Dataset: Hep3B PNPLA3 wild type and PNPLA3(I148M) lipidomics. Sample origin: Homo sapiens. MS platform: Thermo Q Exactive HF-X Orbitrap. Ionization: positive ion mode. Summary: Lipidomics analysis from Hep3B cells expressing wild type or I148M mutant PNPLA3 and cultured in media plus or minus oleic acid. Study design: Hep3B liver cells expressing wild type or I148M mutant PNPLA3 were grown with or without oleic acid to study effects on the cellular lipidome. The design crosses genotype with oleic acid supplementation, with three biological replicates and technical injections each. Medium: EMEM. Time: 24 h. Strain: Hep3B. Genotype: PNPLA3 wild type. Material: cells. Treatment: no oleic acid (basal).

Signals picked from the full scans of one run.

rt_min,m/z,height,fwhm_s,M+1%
21.53,772.6823,1.2e6,7,-
21.53,1407.2641,8.1e5,5,110
21.54,1685.5105,4.3e6,4,125
21.54,979.8085,3.1e6,5,56
21.54,1014.9047,2.6e6,5,53
21.54,259.2417,1.2e6,5,-
21.54,639.5815,1.0e6,24,-
21.54,723.5105,9.9e5,19,55
21.54,800.6900,9.2e5,4,-
21.54,916.9074,8.6e5,11,-
21.54,637.6236,7.2e5,15,-
21.54,273.2574,6.8e5,4,-
21.56,658.5958,1.6e6,28,-
21.56,1901.7293,1.0e6,5,-
21.56,313.1431,9.5e5,12,-
21.56,1079.9458,7.7e5,12,-
21.56,285.2422,7.0e5,8,-
21.56,211.1327,6.7e5,14,-
21.57,953.7932,6.9e6,6,77
21.57,1873.7092,5.1e6,5,124
21.57,683.6077,4.3e6,94,51
21.57,631.5655,3.2e6,6,36
21.57,974.9098,3.0e6,7,68
21.57,1000.9116,1.5e6,12,-
21.57,233.2114,1.4e6,7,-
21.57,584.4733,1.3e6,208,-
21.57,1355.2355,1.1e6,6,98
21.57,848.7705,8.3e5,16,-
21.57,950.2607,7.8e5,5,-
21.57,290.2687,7.6e5,36,-
21.57,967.6130,7.0e5,5,-
21.59,770.6808,4.5e6,4,58
21.59,924.5961,3.7e6,5,-
21.59,941.2397,3.4e6,4,-
21.59,1633.4794,2.4e6,3,89
21.59,942.2581,2.3e6,4,-
21.59,1852.6561,1.5e6,4,108
21.59,549.4873,1.3e6,10,-
21.59,600.4677,1.3e6,31,-
21.59,233.2185,1.1e6,5,-
21.59,394.3525,9.1e5,22,-
21.59,233.4625,9.1e5,4,-
21.59,246.1012,7.3e5,25,-
21.60,214.3457,2.3e6,19,-
21.60,233.4687,7.6e5,4,-
21.62,657.5928,3.4e6,32,-
21.62,956.8635,2.7e6,7,78
21.62,603.5347,2.2e6,10,53
21.62,661.6108,2.0e6,4,-
21.62,1826.6403,1.9e6,4,133
21.62,925.5805,1.8e6,5,-
21.62,700.6066,1.5e6,28,-
21.62,713.6555,1.1e6,22,-
21.62,701.5829,1.1e6,5,-
21.62,900.9003,9.6e5,5,-
21.62,703.6547,9.5e5,61,-
21.62,701.6546,8.1e5,9,-
21.63,914.8808,4.7e6,6,71
21.63,898.9232,4.7e6,6,-
21.63,899.9137,3.2e6,6,-
21.63,214.3420,2.2e6,17,-
21.63,717.6134,1.3e6,20,-
21.63,384.3257,1.1e6,21,-
21.63,302.7898,1.0e6,16,-
21.63,226.9647,1.0e6,6,-
21.63,540.4473,1.0e6,219,-
21.63,496.4207,1.0e6,52,-
21.65,1800.6181,3.4e6,4,121
21.65,226.7074,1.8e6,6,-
21.65,226.7144,1.5e6,4,-
21.65,1018.9755,1.4e6,4,56
21.65,906.3558,1.3e6,4,-
21.65,226.9584,1.2e6,5,-
21.65,679.6344,8.3e5,24,-
21.66,730.6600,1.3e6,28,-
21.66,663.6392,1.1e6,28,-
21.66,672.5260,9.3e5,5,-
21.66,302.7939,8.6e5,12,-
21.66,761.5867,8.3e5,12,-
21.68,1774.6026,2.5e6,4,151
21.68,725.6079,9.7e5,22,-
21.69,901.7621,6.7e6,4,72
21.69,551.5031,5.9e6,5,45
21.69,1010.9106,4.5e6,5,72
21.69,873.2440,4.2e6,5,-
21.69,888.5191,4.0e6,5,-
21.69,699.6025,3.2e6,33,-
21.69,889.5351,2.6e6,5,-
21.69,874.2338,2.4e6,4,-
21.69,923.8811,2.3e6,4,-
21.69,666.6578,2.2e6,33,-
21.69,1564.4929,2.0e6,4,-
21.69,220.2038,1.5e6,4,-
21.69,220.2102,1.5e6,4,-
21.69,220.4547,1.1e6,4,-
21.71,438.3786,1.2e6,32,-
21.71,468.3894,9.9e5,16,-
21.71,256.2632,9.7e5,48,-
21.72,663.4534,3.9e6,40,-
21.72,1338.2725,3.8e6,4,83
